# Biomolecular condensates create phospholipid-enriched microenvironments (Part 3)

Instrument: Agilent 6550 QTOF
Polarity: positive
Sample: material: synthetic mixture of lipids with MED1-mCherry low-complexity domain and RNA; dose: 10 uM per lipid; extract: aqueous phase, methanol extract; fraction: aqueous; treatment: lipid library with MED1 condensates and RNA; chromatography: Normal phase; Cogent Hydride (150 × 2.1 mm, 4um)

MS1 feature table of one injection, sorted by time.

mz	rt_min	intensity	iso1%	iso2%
391.019	8.39	2.7e4	-	-
790.632	8.39	2.1e4	50	-
214.033	8.39	1.9e4	-	-
161.096	8.39	1.3e4	-	-
780.459	8.39	1.1e4	-	-
307.150	8.41	8.3e3	-	-
146.045	8.42	1.2e4	-	-
192.051	8.44	3.6e4	-	-
271.186	8.44	1.5e4	-	-
249.109	8.46	3.3e4	-	-
812.547	8.46	2.9e4	48	-
769.548	8.46	2.9e4	81	-
229.179	8.47	9.4e3	-	-
209.118	8.49	4.2e4	-	-
269.247	8.49	1.7e4	-	-
205.159	8.49	1.0e4	-	-
167.108	8.49	8.8e3	-	-
209.155	8.51	2.6e4	-	-
89.071	8.51	1.8e4	-	-
228.232	8.51	1.0e4	-	-
183.102	8.51	8.5e3	-	-
190.107	8.52	2.0e4	-	-
188.091	8.52	1.2e4	-	-
181.122	8.52	9.3e3	-	-
315.261	8.54	1.3e4	-	-
415.213	8.54	1.3e4	-	-
265.253	8.54	1.2e4	-	-
162.077	8.54	1.2e4	-	-
267.196	8.54	1.2e4	-	-
171.138	8.54	1.1e4	-	-
243.195	8.54	1.0e4	-	-
354.285	8.54	8.0e3	-	-
365.244	8.54	7.6e3	-	-
204.122	8.54	7.3e3	-	-
95.085	8.54	7.1e3	-	-
208.161	8.55	3.3e4	-	-
173.056	8.55	2.2e4	-	-
209.190	8.55	2.2e4	-	-
252.240	8.55	1.9e4	-	-
227.163	8.55	1.7e4	-	-
354.231	8.55	1.6e4	-	-
313.273	8.55	1.5e4	-	-
271.191	8.55	1.4e4	-	-
269.139	8.55	1.3e4	-	-
257.210	8.55	1.0e4	-	-
257.180	8.55	9.8e3	-	-
198.152	8.55	9.4e3	-	-
301.239	8.55	9.2e3	-	-
328.214	8.55	8.5e3	-	-
314.271	8.55	8.0e3	-	-
252.126	8.55	7.9e3	-	-
585.430	8.55	7.3e3	-	-
295.200	8.57	3.8e4	-	-
302.197	8.57	3.3e4	-	-
279.160	8.57	2.4e4	-	-
213.185	8.57	2.0e4	-	-
307.201	8.57	1.3e4	-	-
219.174	8.57	1.2e4	-	-
185.153	8.57	1.2e4	-	-
327.212	8.57	1.1e4	-	-
134.081	8.57	1.1e4	-	-
246.171	8.57	8.2e3	-	-
171.111	8.57	8.2e3	-	-
230.176	8.57	7.7e3	-	-
284.294	8.57	7.5e3	-	-
256.192	8.57	7.5e3	-	-
277.181	8.59	4.0e4	30	-
774.590	8.59	2.8e4	32	-
255.123	8.59	1.7e4	-	-
236.166	8.59	1.6e4	-	-
255.194	8.59	1.3e4	-	-
261.242	8.59	1.0e4	-	-
273.180	8.59	1.0e4	-	-
152.071	8.59	8.5e3	-	-
341.304	8.59	8.4e3	-	-
169.088	8.59	8.2e3	-	-
207.067	8.59	7.9e3	-	-
349.346	8.59	7.7e3	-	-
275.237	8.59	7.6e3	-	-
292.271	8.59	7.0e3	-	-
663.454	8.59	6.9e3	-	-
313.146	8.59	6.9e3	-	-
124.086	8.61	4.2e4	-	-
263.235	8.61	2.6e4	27	-
224.128	8.61	2.2e4	-	-
277.251	8.61	1.7e4	-	-
199.169	8.61	1.6e4	-	-
213.149	8.61	1.3e4	-	-
299.257	8.61	1.2e4	-	-
346.010	8.61	1.2e4	-	-
297.278	8.61	1.1e4	-	-
391.285	8.61	1.1e4	-	-
265.181	8.61	9.6e3	-	-
273.208	8.61	9.2e3	-	-
200.129	8.61	7.9e3	-	-
308.188	8.61	7.7e3	-	-
232.155	8.61	7.5e3	-	-
292.191	8.62	2.1e4	-	-
241.216	8.62	2.1e4	-	-
792.629	8.62	2.1e4	52	-
307.300	8.62	1.9e4	-	-
220.170	8.62	1.8e4	-	-
335.331	8.62	1.7e4	-	-
196.170	8.62	1.6e4	-	-
241.182	8.62	1.3e4	-	-
276.194	8.62	1.1e4	-	-
259.198	8.62	9.8e3	-	-
250.988	8.62	9.4e3	-	-
285.174	8.62	8.8e3	-	-
308.280	8.62	8.3e3	-	-
329.271	8.62	8.3e3	-	-
123.082	8.62	8.2e3	-	-
303.269	8.62	7.9e3	-	-
337.063	8.62	7.1e3	-	-
355.230	8.62	6.8e3	-	-
278.259	8.62	6.0e3	-	-
270.173	8.62	6.0e3	-	-
432.240	8.62	5.6e3	-	-
410.254	8.64	2.6e4	-	-
149.022	8.64	2.3e4	-	-
238.145	8.64	2.2e4	-	-
338.342	8.64	2.1e4	-	-
227.200	8.64	2.0e4	-	-
266.212	8.64	1.7e4	-	-
149.060	8.64	1.6e4	-	-
285.241	8.64	1.4e4	-	-
394.260	8.64	1.3e4	-	-
165.055	8.64	1.2e4	-	-
289.250	8.64	1.1e4	-	-
283.264	8.64	1.1e4	-	-
271.226	8.64	1.1e4	-	-
210.118	8.64	1.1e4	-	-
195.137	8.64	1.1e4	-	-
755.533	8.64	1.1e4	98	-
327.289	8.64	1.0e4	-	-
229.145	8.64	9.5e3	-	-
64.015	8.64	8.3e3	-	-
269.174	8.64	7.9e3	-	-
196.134	8.64	7.7e3	-	-
308.119	8.64	7.5e3	-	-
314.265	8.64	6.9e3	-	-
339.341	8.64	6.7e3	-	-
281.248	8.64	6.3e3	-	-
372.316	8.64	6.2e3	-	-
370.332	8.64	5.8e3	-	-
237.221	8.65	4.5e4	-	-
222.120	8.65	2.0e4	-	-
100.050	8.65	1.8e4	-	-
342.227	8.65	1.3e4	-	-
428.267	8.65	1.3e4	-	-
427.282	8.65	1.2e4	-	-
253.143	8.65	1.0e4	-	-
442.281	8.65	1.0e4	-	-
72.080	8.65	9.6e3	-	-
357.238	8.65	9.4e3	-	-
279.269	8.65	8.6e3	-	-
191.105	8.65	8.4e3	-	-
395.256	8.65	8.0e3	-	-
357.304	8.65	7.9e3	-	-
356.245	8.65	6.8e3	-	-
280.162	8.65	6.4e3	-	-
188.075	8.65	6.2e3	-	-
330.256	8.65	5.5e3	-	-
217.083	8.67	1.2e4	-	-
249.185	8.67	9.6e3	-	-
282.279	8.67	8.4e3	-	-
111.044	8.67	6.9e3	-	-
141.091	8.67	6.7e3	-	-
281.174	8.67	5.9e3	-	-
292.226	8.67	5.5e3	-	-
340.218	8.67	5.4e3	-	-
215.128	8.69	1.1e4	-	-
254.175	8.69	1.0e4	-	-
367.224	8.69	9.3e3	-	-
235.130	8.69	7.3e3	-	-
372.249	8.69	7.0e3	-	-
261.167	8.69	6.2e3	-	-
267.229	8.69	5.8e3	-	-
165.094	8.69	5.4e3	-	-
148.061	8.70	1.9e4	-	-
791.562	8.70	1.7e4	80	-
255.232	8.70	1.6e4	-	-
238.225	8.70	9.4e3	-	-
163.075	8.70	8.1e3	-	-
397.340	8.70	7.6e3	-	-
243.163	8.70	7.4e3	-	-
296.206	8.70	6.4e3	-	-
306.206	8.70	5.2e3	-	-
206.079	8.72	1.4e4	-	-
146.045	8.72	9.9e3	-	-
291.158	8.72	9.8e3	-	-
276.163	8.72	6.1e3	-	-
256.128	8.72	4.5e3	-	-
298.204	8.72	4.3e3	-	-
358.209	8.74	3.2e4	24	-
363.164	8.74	1.2e4	-	-
214.122	8.74	6.0e3	-	-
73.075	8.74	5.0e3	-	-
131.045	8.75	3.9e4	-	-
233.077	8.75	3.0e4	-	-
